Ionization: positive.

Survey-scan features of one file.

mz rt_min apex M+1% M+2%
185.001 6.60 8.1e0 - -
801.311 6.61 5.1e0 - -
111.520 6.62 1.0e1 - -
143.966 6.63 1.6e1 - -
110.524 6.63 5.1e0 - -
111.986 6.65 2.5e1 - -
241.887 6.66 1.5e1 - -
567.313 6.66 9.1e0 - -
182.988 6.66 2.8e1 - -
185.989 6.66 1.9e1 - -
158.006 6.67 1.0e1 - -
112.521 6.67 5.1e0 - -
117.968 6.68 1.0e1 - -
155.000 6.71 3.9e1 - -
111.986 6.72 2.0e1 - -
145.967 6.74 7.0e0 - -
112.525 6.75 6.6e0 - -
111.520 6.77 1.2e1 - -
114.973 6.77 1.2e1 - -
185.992 6.81 1.8e1 - -
159.969 6.81 1.1e1 - -
112.966 6.82 1.2e1 - -
102.095 6.83 3.0e1 - -
100.509 6.85 1.2e1 - -
158.007 6.85 1.1e1 - -
155.003 6.86 4.4e1 - -
169.982 6.86 1.6e1 - -
143.956 6.86 8.1e0 - -
101.015 6.87 5.3e0 - -
186.965 6.88 3.5e1 - -
124.962 6.88 6.1e0 - -
156.017 6.88 6.1e0 - -
149.958 6.88 1.4e1 - -
111.518 6.89 1.0e1 - -
201.012 6.90 3.4e1 - -
184.993 6.90 1.0e1 - -
110.023 6.92 2.5e1 - -
137.996 6.93 5.1e0 - -
102.094 6.93 2.6e1 - -
145.935 6.94 1.2e1 - -
117.959 6.94 1.0e1 - -
599.317 6.97 2.5e1 - -
223.988 6.97 6.1e0 - -
184.985 6.98 1.5e1 - -
142.968 6.98 1.2e1 - -
143.965 6.98 1.1e1 - -
186.966 6.99 4.0e1 - -
497.143 7.00 3.3e1 - -
275.890 7.00 6.1e0 - -
185.993 7.02 1.8e1 - -
107.074 7.03 6.5e0 - -
115.969 7.04 2.0e1 - -
111.527 7.04 6.1e0 - -
140.998 7.04 6.1e0 - -
100.508 7.05 1.5e1 - -
430.005 7.05 1.2e1 - -
169.977 7.07 1.7e1 - -
142.963 7.09 1.8e1 - -
184.987 7.09 1.1e1 - -
139.991 7.10 1.7e1 - -
100.512 7.10 1.6e1 - -
528.160 7.10 4.6e1 - -
257.196 7.12 3.5e1 - -
714.381 7.12 3.2e1 - -
159.123 7.12 3.0e1 - -
374.293 7.12 2.5e1 - -
171.997 7.12 1.4e1 - -
111.521 7.12 1.0e1 - -
708.385 7.13 2.8e1 - -
387.168 7.14 2.2e1 - -
171.106 7.14 1.3e1 - -
135.121 7.15 1.4e1 - -
107.085 7.15 1.1e1 - -
121.105 7.15 8.9e0 - -
301.082 7.15 1.5e1 - -
115.971 7.15 1.0e1 - -
114.985 7.15 5.1e0 - -
142.966 7.16 1.4e1 - -
497.153 7.17 1.8e1 - -
385.153 7.20 3.4e1 - -
183.989 7.22 8.0e0 - -
241.885 7.23 1.1e1 - -
102.093 7.24 2.0e1 - -
159.970 7.24 1.0e1 - -
107.081 7.24 7.8e0 - -
111.988 7.26 2.5e1 - -
185.994 7.26 2.3e1 - -
130.015 7.27 6.1e0 - -
182.994 7.28 3.0e1 - -
112.965 7.28 8.1e0 - -
156.008 7.28 6.1e0 - -
130.973 7.30 4.0e1 - -
143.965 7.30 1.7e1 - -
159.966 7.30 8.1e0 - -
184.989 7.31 1.2e1 - -
126.961 7.31 7.1e0 - -
128.954 7.31 4.5e1 - -
102.095 7.31 2.5e1 - -
112.958 7.31 1.0e1 - -
100.012 7.31 1.0e1 - -
186.962 7.32 3.5e1 - -
115.970 7.32 1.6e1 - -
201.013 7.34 3.1e1 - -
114.974 7.34 1.1e1 - -
528.148 7.36 1.4e1 - -
139.962 7.37 8.1e0 - -
157.000 7.38 9.3e0 - -
128.039 7.40 8.1e0 - -
155.002 7.41 3.9e1 - -
115.966 7.41 1.7e1 - -
110.023 7.43 2.7e1 - -
100.512 7.43 1.9e1 - -
143.966 7.44 1.4e1 - -
184.994 7.44 1.2e1 - -
186.959 7.45 3.3e1 - -
140.995 7.45 9.1e0 - -
130.970 7.47 4.3e1 - -
112.018 7.47 3.6e1 - -
182.991 7.47 3.5e1 - -
142.968 7.47 1.8e1 - -
115.971 7.47 1.4e1 - -
183.142 7.47 6.1e0 - -
139.990 7.48 1.4e1 - -
147.120 7.48 3.2e1 - -
283.069 7.48 2.2e1 - -
165.132 7.49 4.5e1 - -
110.518 7.50 6.1e0 - -
115.966 7.51 1.6e1 - -
112.523 7.52 7.1e0 - -
145.935 7.53 8.1e0 - -
111.525 7.53 7.9e0 - -
105.075 7.53 6.1e0 - -
213.154 7.54 4.5e1 - -
348.281 7.54 3.9e1 - -
389.173 7.54 3.1e1 - -
426.183 7.54 2.0e1 - -
768.323 7.54 1.6e1 - -
177.132 7.55 4.2e1 - -
308.102 7.55 2.2e1 - -
599.169 7.55 6.1e0 - -
159.119 7.56 3.2e1 - -
133.106 7.56 1.8e1 - -
617.287 7.56 1.0e1 - -
147.122 7.57 3.2e1 - -
301.255 7.57 9.4e0 - -
481.311 7.57 9.1e0 - -
117.964 7.57 8.1e0 - -
125.093 7.57 7.1e0 - -
211.138 7.58 1.7e1 - -
238.065 7.59 1.3e1 - -
182.983 7.59 2.8e1 - -
128.959 7.60 3.9e1 - -
507.376 7.60 1.1e1 - -
151.116 7.60 1.1e1 - -
112.958 7.62 1.1e1 - -
158.003 7.62 1.1e1 - -
387.176 7.63 3.8e1 - -
121.102 7.63 1.3e1 - -
112.521 7.63 8.1e0 - -
102.096 7.64 2.0e1 - -
496.221 7.64 1.3e1 - -
718.415 7.64 1.0e1 - -
143.960 7.64 8.1e0 - -
133.105 7.64 2.8e1 - -
213.158 7.64 2.7e1 - -
135.122 7.65 2.8e1 - -
485.251 7.65 2.7e1 - -
602.338 7.65 1.7e1 - -
105.071 7.65 1.6e1 - -
376.322 7.67 9.4e0 - -
102.093 7.68 2.3e1 - -
133.101 7.68 1.9e1 - -
155.005 7.72 3.5e1 - -
111.987 7.72 2.2e1 - -
115.970 7.72 1.8e1 - -
137.139 7.72 1.5e1 - -
143.964 7.74 1.4e1 - -
171.995 7.74 8.1e0 - -
114.964 7.74 6.1e0 - -
186.963 7.75 3.2e1 - -
182.988 7.76 4.6e1 - -
155.001 7.76 4.3e1 - -
279.094 7.77 4.6e1 - -
112.020 7.79 3.6e1 - -
143.968 7.79 1.5e1 - -
147.977 7.79 5.1e0 - -
137.990 7.81 1.2e1 - -
241.898 7.82 1.4e1 - -
185.991 7.83 1.8e1 - -
171.989 7.83 6.1e0 - -
102.037 7.83 5.4e0 - -
113.017 7.84 8.0e0 - -
100.015 7.84 7.1e0 - -
102.015 7.84 5.1e0 - -
130.971 7.85 4.3e1 - -
112.961 7.85 1.1e1 - -
112.017 7.86 3.4e1 - -
156.006 7.86 6.5e0 - -
367.260 7.86 6.1e0 - -
125.963 7.86 5.1e0 - -
